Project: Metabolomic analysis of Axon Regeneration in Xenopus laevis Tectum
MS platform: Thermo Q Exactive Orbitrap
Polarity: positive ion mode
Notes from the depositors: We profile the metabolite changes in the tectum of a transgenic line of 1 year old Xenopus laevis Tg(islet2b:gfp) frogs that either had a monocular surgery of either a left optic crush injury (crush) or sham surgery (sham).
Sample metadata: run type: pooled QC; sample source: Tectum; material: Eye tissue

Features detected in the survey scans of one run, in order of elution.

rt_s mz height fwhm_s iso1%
32 277.104 4.2e5 9 -
32 242.284 4.1e5 4 20
32 437.235 3.9e5 8 -
32 121.974 3.8e5 5 -
32 141.138 3.8e5 4 -
32 330.315 3.7e5 8 -
32 571.300 3.7e5 4 30
32 449.286 3.7e5 4 -
32 356.315 3.7e5 8 -
32 541.261 3.6e5 5 -
32 786.474 3.5e5 8 -
32 270.315 3.5e5 4 -
32 338.260 3.4e5 4 -
32 581.365 3.4e5 4 47
32 202.180 3.4e5 4 -
32 752.514 3.4e5 4 49
32 483.247 3.3e5 4 -
32 91.054 3.2e5 8 -
32 374.341 3.2e5 4 27
32 524.315 3.2e5 8 -
32 729.416 3.2e5 15 -
32 763.378 3.1e5 13 46
32 129.139 3.1e5 8 -
32 615.325 3.1e5 8 -
32 523.321 3.1e5 8 -
32 506.323 3.1e5 4 -
32 158.154 3.1e5 4 -
32 302.284 3.0e5 8 -
32 101.108 3.0e5 5 -
32 625.391 3.0e5 5 34
32 331.208 3.0e5 4 -
32 280.299 3.0e5 5 -
32 371.091 3.0e5 8 -
32 465.260 2.9e5 7 -
32 126.128 2.9e5 5 -
32 481.261 2.9e5 4 -
32 796.540 2.9e5 4 -
32 564.357 2.9e5 8 -
32 94.065 2.9e5 5 -
32 114.128 2.8e5 4 -
32 160.133 2.8e5 8 -
32 193.181 2.7e5 7 -
32 254.284 2.6e5 5 -
32 127.123 2.4e5 8 -
32 71.074 2.4e5 6 -
32 188.164 2.4e5 9 -
32 71.082 2.3e5 8 -
32 312.362 2.3e5 9 -
32 434.266 2.3e5 4 -
32 428.336 2.3e5 4 -
32 328.320 2.2e5 5 -
32 148.133 2.2e5 6 -
32 585.287 2.2e5 15 -
32 174.149 2.2e5 15 -
32 272.294 2.2e5 15 -
32 186.185 2.2e5 5 -
32 560.414 2.2e5 9 -
32 97.076 2.1e5 9 -
32 480.289 2.1e5 7 -
32 370.367 2.1e5 7 -
32 477.309 2.1e5 9 -
32 144.138 1.9e5 8 -
32 301.204 1.9e5 8 -
32 807.403 1.8e5 8 -
32 721.348 1.8e5 8 -
32 389.250 1.8e5 4 -
32 368.288 1.7e5 8 -
32 242.247 1.7e5 7 -
32 629.313 1.6e5 14 -
32 340.393 1.6e5 8 -
32 200.200 1.6e5 7 -
32 526.430 1.5e5 8 -
32 340.357 1.4e5 7 -
32 172.979 1.4e5 8 -
32 789.338 1.4e5 13 -
32 106.065 1.4e5 9 -
32 388.393 1.4e5 8 -
32 110.071 1.3e5 10 -
32 830.500 1.3e5 8 76
32 90.092 1.3e5 5 -
32 158.964 1.2e5 8 -
32 135.015 1.2e5 7 -
32 116.143 1.1e5 9 -
32 479.094 1.1e5 8 -
32 183.149 1.1e5 3 -
32 291.216 1.1e5 8 -
32 363.140 1.1e5 7 -
32 376.356 1.1e5 17 -
32 91.054 1.1e5 6 -
32 713.442 1.0e5 8 -
32 661.348 1.0e5 6 -
32 652.410 9.4e4 8 -
32 257.178 9.1e4 8 -
32 482.404 9.1e4 9 -
32 75.094 8.7e4 10 -
32 169.133 8.4e4 4 -
32 747.404 7.7e4 6 -
32 87.703 7.6e4 5 -
32 85.076 7.3e4 10 -
32 670.420 7.0e4 7 -
